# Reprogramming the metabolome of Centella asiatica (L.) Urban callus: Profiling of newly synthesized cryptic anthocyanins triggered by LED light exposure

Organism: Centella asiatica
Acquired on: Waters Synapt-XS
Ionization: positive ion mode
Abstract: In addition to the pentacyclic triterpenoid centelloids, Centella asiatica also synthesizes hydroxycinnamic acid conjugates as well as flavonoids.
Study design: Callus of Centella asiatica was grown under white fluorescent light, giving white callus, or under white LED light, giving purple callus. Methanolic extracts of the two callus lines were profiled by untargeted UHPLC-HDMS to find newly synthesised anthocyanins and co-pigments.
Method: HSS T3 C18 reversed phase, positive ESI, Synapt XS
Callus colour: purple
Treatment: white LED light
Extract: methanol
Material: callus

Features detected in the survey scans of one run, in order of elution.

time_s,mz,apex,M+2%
63,432.203,1.2e3,-
63,175.132,4.3e3,-
64,361.181,1.3e3,-
71,279.115,1.1e3,-
73,224.146,1.5e3,-
74,460.236,7.0e3,6
74,245.095,1.3e3,-
74,189.139,1.0e3,-
75,305.050,1.1e3,-
75,284.119,1.4e3,-
76,231.006,8.1e2,-
76,175.122,1.6e4,-
76,233.131,9.5e3,-
76,308.114,8.3e3,6
76,150.069,4.6e3,6
76,332.160,1.6e3,-
76,610.246,1.2e3,-
76,182.096,9.7e4,1
76,148.054,4.7e4,4
76,235.137,3.3e4,-
76,165.067,6.8e3,-
76,158.100,3.6e3,-
76,268.124,2.6e3,-
76,147.055,1.3e3,-
76,196.112,1.1e3,-
76,252.127,8.1e2,-
76,215.156,8.0e2,-
76,162.072,2.5e4,4
76,229.172,2.5e3,-
76,524.238,9.8e3,-
76,355.237,8.8e2,-
77,201.103,9.6e2,-
77,259.112,1.7e3,-
78,247.077,8.1e3,-
78,231.105,5.4e3,-
78,208.080,3.3e3,-
78,209.145,3.3e3,-
78,226.172,4.6e4,1
78,381.108,1.1e4,7
78,360.178,6.9e3,-
78,365.133,2.1e3,-
78,190.068,8.3e2,-
78,324.158,7.8e2,-
79,241.173,3.0e3,-
80,358.141,2.1e3,-
80,254.182,5.8e4,1
80,246.164,9.8e2,-
80,194.143,8.5e2,-
80,195.129,8.2e2,-
81,371.269,1.8e3,-
81,334.187,1.2e3,-
81,374.137,2.8e3,-
82,474.256,1.9e4,3
82,237.105,8.3e2,-
82,344.124,3.0e3,-
82,364.189,1.4e3,-
84,263.090,1.8e3,-
85,315.141,1.0e3,-
85,252.165,1.3e3,-
86,201.102,1.1e3,-
87,360.178,3.2e3,-
87,237.105,9.5e2,-
88,474.256,1.8e4,3
89,418.166,5.4e3,5
89,422.246,8.6e2,-
90,195.091,2.1e3,-
90,212.119,3.7e3,-
91,258.162,8.2e2,-
91,185.106,1.6e3,-
91,195.128,4.1e3,-
92,254.182,1.4e5,1
92,371.269,5.0e3,-
94,312.153,1.1e3,-
95,382.143,8.8e2,-
95,270.175,1.4e3,-
95,291.106,1.0e3,-
96,384.252,1.5e3,-
96,275.131,9.5e2,-
96,199.123,1.2e3,-
97,204.102,9.0e2,-
98,360.178,2.4e3,-
98,155.094,4.7e3,-
100,176.106,2.3e3,-
100,347.172,1.0e3,-
101,256.196,1.7e3,-
102,251.169,4.1e3,-
104,162.071,1.6e3,-
104,423.229,8.0e2,-
106,322.152,2.0e3,-
107,213.104,8.2e2,-
107,213.102,8.1e2,-
108,270.175,9.2e2,-
109,298.137,9.7e2,-
111,282.140,1.1e3,-
111,472.184,2.2e3,10
111,254.179,9.2e2,-
113,401.270,1.4e3,-
113,245.115,2.6e3,-
114,231.068,2.1e3,-
114,426.230,9.6e2,-
114,380.220,1.7e3,-
114,333.083,2.1e3,-
114,249.079,1.9e3,-
115,611.227,2.4e3,8
115,312.152,1.7e4,-
115,317.107,1.8e3,-
116,286.097,1.1e3,-
117,247.148,1.2e3,-
119,279.115,1.6e3,-
119,281.169,1.3e3,-
119,281.172,1.2e3,-
120,259.149,1.3e3,-
120,380.221,3.2e3,-
123,199.123,6.4e3,-
123,380.177,2.9e3,-
124,311.147,2.0e3,-
124,202.123,1.2e3,-
124,308.156,7.8e2,-
125,622.282,1.3e3,-
125,166.099,1.8e5,1
126,120.090,9.6e3,-
126,149.071,2.6e3,-
126,207.129,9.9e2,-
126,460.218,2.6e5,2
126,611.227,8.5e3,-
126,245.114,6.0e3,-
126,333.083,3.7e3,10
126,181.111,1.5e3,-
127,442.172,9.4e3,7
127,357.240,5.7e3,-
127,410.208,1.7e3,22
127,434.258,8.2e2,-
127,312.154,4.8e4,2
127,231.068,9.0e3,-
127,249.080,6.3e3,-
127,606.271,2.6e3,6
127,612.230,1.8e3,8
133,169.110,1.8e3,-
135,314.158,9.3e2,-
137,606.268,9.0e2,-
138,611.227,2.6e3,10
146,333.084,5.6e3,-
146,318.113,2.7e3,-
147,608.219,1.4e3,-
147,317.109,2.4e4,-
147,927.270,8.0e2,-
148,312.154,1.6e5,2
148,543.203,7.8e3,-
148,278.117,9.2e2,-
148,249.080,1.1e4,-
149,340.186,1.4e3,-
149,608.225,1.3e3,-
149,321.085,9.4e2,-
149,907.322,8.3e2,-
149,479.142,4.4e4,-
149,461.129,1.4e4,-
149,357.109,6.1e3,-
149,443.116,4.8e3,-
149,213.056,4.1e3,-
149,339.097,3.6e3,-
149,273.081,2.0e3,-
149,497.153,4.1e4,3
149,231.068,3.0e4,-
149,525.186,4.9e3,-
149,290.109,2.3e3,-
149,425.104,8.2e2,-
149,560.227,2.1e3,-
149,544.206,1.7e3,-
150,209.107,1.0e3,-
150,462.133,2.4e3,-
150,127.048,8.5e2,-
150,521.238,6.8e3,-
150,277.113,6.4e3,-
151,227.121,3.6e4,-
151,453.234,4.7e3,-
151,522.242,1.7e3,-
152,250.083,9.7e2,-
152,936.277,7.9e2,-
152,589.243,2.1e3,-
153,544.216,8.8e2,-
154,215.120,1.6e3,-
159,228.124,1.2e3,-
160,340.185,9.6e2,-
161,206.062,1.9e3,-
163,220.136,4.0e3,-
163,611.228,1.2e3,-
166,357.241,1.3e3,-
187,472.175,8.2e2,-
188,356.183,4.3e3,-
188,303.132,3.6e3,-
189,361.139,8.2e3,-
189,377.114,1.3e3,-
189,339.154,2.8e3,5
190,321.143,2.3e3,-
190,162.071,2.0e3,-
193,201.139,8.0e2,-
195,359.123,1.2e3,-
196,354.167,1.6e3,-
201,454.229,1.2e3,-
202,228.153,8.5e2,-
211,205.114,4.6e4,1
211,188.086,2.4e4,-
213,215.156,5.6e3,-
217,543.261,7.0e3,-
218,231.068,1.8e3,-
218,357.187,1.1e3,-
218,339.155,1.5e3,-
219,321.142,2.1e3,-
219,356.183,7.1e3,-
219,249.080,9.0e2,-
219,361.138,5.0e3,-
219,303.131,3.4e3,-
219,377.114,8.5e2,-
220,266.134,1.0e3,-
221,229.136,1.9e3,-
223,176.088,8.0e2,-
223,354.167,8.4e2,-
225,261.110,1.8e3,-
225,261.140,8.5e2,-
243,408.162,7.9e3,-
243,409.163,1.5e3,-
249,195.129,9.4e2,-
251,356.183,9.3e3,4
251,339.155,1.4e3,-
251,321.142,5.6e3,4
252,362.142,1.1e3,-
252,303.131,1.0e4,3
252,231.068,2.2e3,-
252,249.079,8.4e2,-
252,377.114,1.2e3,-
252,361.138,9.2e3,-
257,229.137,1.4e3,-
260,298.119,2.6e3,7
268,261.165,1.5e3,-
268,237.141,9.0e2,-
271,375.155,1.4e3,-
271,353.172,1.7e3,-
275,399.120,1.0e3,-
276,394.166,2.3e3,-
283,406.166,8.4e2,-
285,326.170,1.2e3,-
292,502.237,1.4e3,9
301,229.136,1.4e3,-
304,213.139,1.0e3,-
305,195.129,2.3e3,-
306,213.141,9.3e2,-
307,350.198,1.1e3,-
309,217.115,3.0e3,-
310,295.152,1.6e3,-
312,261.144,5.1e3,-
319,231.069,8.5e2,-
320,326.169,3.9e3,-
321,331.125,2.1e3,-
325,195.081,2.3e3,-
327,177.069,1.1e3,-
330,492.209,8.2e2,-
331,279.115,1.5e3,-
334,302.174,1.1e3,-
334,319.200,8.9e2,-
334,331.154,1.4e3,-
334,261.144,1.9e4,2
334,359.195,8.2e2,-
335,355.130,1.2e3,-
336,339.228,1.1e3,-
341,280.103,5.7e3,-
341,281.107,9.4e2,-
342,279.160,8.2e2,-
343,469.170,9.2e2,-
344,464.212,1.5e3,-
346,231.131,3.6e3,-
347,391.118,1.3e3,-
348,339.227,1.1e3,-
352,229.173,5.2e3,-
353,197.143,7.6e3,-
358,345.171,3.1e3,-
359,183.107,1.0e3,-
359,243.152,1.7e3,-
361,364.152,1.6e3,-
361,227.157,1.2e3,-
362,197.143,9.9e3,-
363,229.173,5.8e3,-
366,339.193,2.8e3,-
367,302.136,1.1e3,-
370,243.153,1.8e3,-
371,509.217,3.8e3,6
371,225.095,9.9e2,-
371,225.092,8.9e2,-
372,391.237,1.5e3,-
374,331.165,8.6e2,-
375,229.119,2.2e3,-
375,390.175,1.3e3,-
375,231.068,1.5e3,-
375,249.079,9.1e2,-
375,367.189,1.4e4,3
375,349.176,3.0e3,-
375,384.216,1.8e3,-
376,389.173,7.2e3,-
376,405.146,8.9e2,-
379,227.156,1.1e3,-
382,231.131,2.0e3,-
382,502.251,1.5e3,-
387,284.118,1.4e3,-
387,163.088,9.7e2,-
387,272.133,1.1e3,-
392,389.172,3.3e3,8
392,367.188,4.5e3,7
397,410.142,1.0e3,-
397,410.139,1.1e3,-
398,365.163,9.5e2,-
398,263.160,9.1e2,-
398,464.213,9.8e2,-
401,181.111,1.4e3,-
401,229.119,3.6e3,6
402,310.117,2.0e4,-
402,177.068,3.5e3,-
402,311.120,2.9e3,-
405,445.171,2.3e3,-
405,197.096,8.9e2,-
406,405.208,1.1e3,-
408,355.132,8.5e2,-
409,429.166,1.5e3,-
409,447.175,4.2e3,5
412,425.236,3.8e3,-
414,426.238,8.1e2,-
415,447.216,1.6e3,-
420,405.208,1.2e4,-
420,445.204,4.4e3,-
420,440.248,1.3e3,-
422,425.236,5.6e3,5
422,447.218,1.7e3,-
423,209.145,1.4e3,-
423,243.152,1.8e3,-
423,293.141,7.9e2,-
424,423.213,1.7e3,-
424,398.197,1.0e3,-
425,535.150,9.1e2,13
427,476.215,1.1e3,-
427,481.169,1.1e3,-
428,447.176,1.1e3,-
428,425.236,7.0e3,4
428,209.145,1.7e3,-
429,447.217,1.7e3,7
433,405.208,8.3e2,-
434,446.200,6.8e3,-
434,411.161,1.8e3,-
434,163.088,3.3e3,-
434,447.205,1.3e3,-
434,451.157,4.0e3,-
435,445.202,1.1e3,-
436,465.135,1.3e3,-
436,209.145,1.2e3,-
436,195.081,1.7e3,-
436,177.069,9.4e2,-
437,460.182,2.8e3,-
437,465.140,1.4e3,-
439,183.106,2.6e3,-
439,243.132,2.0e3,-
439,261.145,1.7e3,-
441,209.145,1.8e3,-
442,340.187,5.4e3,-
442,231.069,1.7e3,-
442,345.143,4.2e3,4
442,231.067,1.3e3,-
443,386.139,9.3e2,-
443,341.191,8.6e2,-
445,405.207,7.2e3,5
445,462.196,1.0e3,-
445,445.203,2.4e3,-
446,451.157,1.6e3,27
446,163.088,9.0e2,-
446,446.202,2.3e3,-
448,250.127,1.7e3,-
450,369.147,7.3e3,4
450,470.196,3.2e3,8
451,177.069,2.0e3,-
451,391.131,1.0e3,-
452,316.247,9.2e2,-
455,470.196,3.3e3,9
456,459.219,2.7e3,-
456,454.264,1.9e3,-
458,227.157,9.8e2,-
459,431.186,1.0e3,11
460,211.161,3.3e3,-
460,251.089,1.1e3,-
460,413.170,4.9e3,-
460,470.196,4.7e3,9
463,163.089,1.1e3,-
465,413.170,2.4e3,-
466,357.143,1.5e3,-
466,352.187,2.1e3,-
468,466.221,1.1e3,-
469,459.219,1.2e3,-
469,437.236,7.9e2,-
469,211.161,3.1e3,-
470,413.170,4.1e4,5
470,251.089,9.2e2,-
472,483.185,4.6e3,5
473,195.117,3.2e3,-
473,478.229,3.0e3,7
474,404.174,8.5e2,-
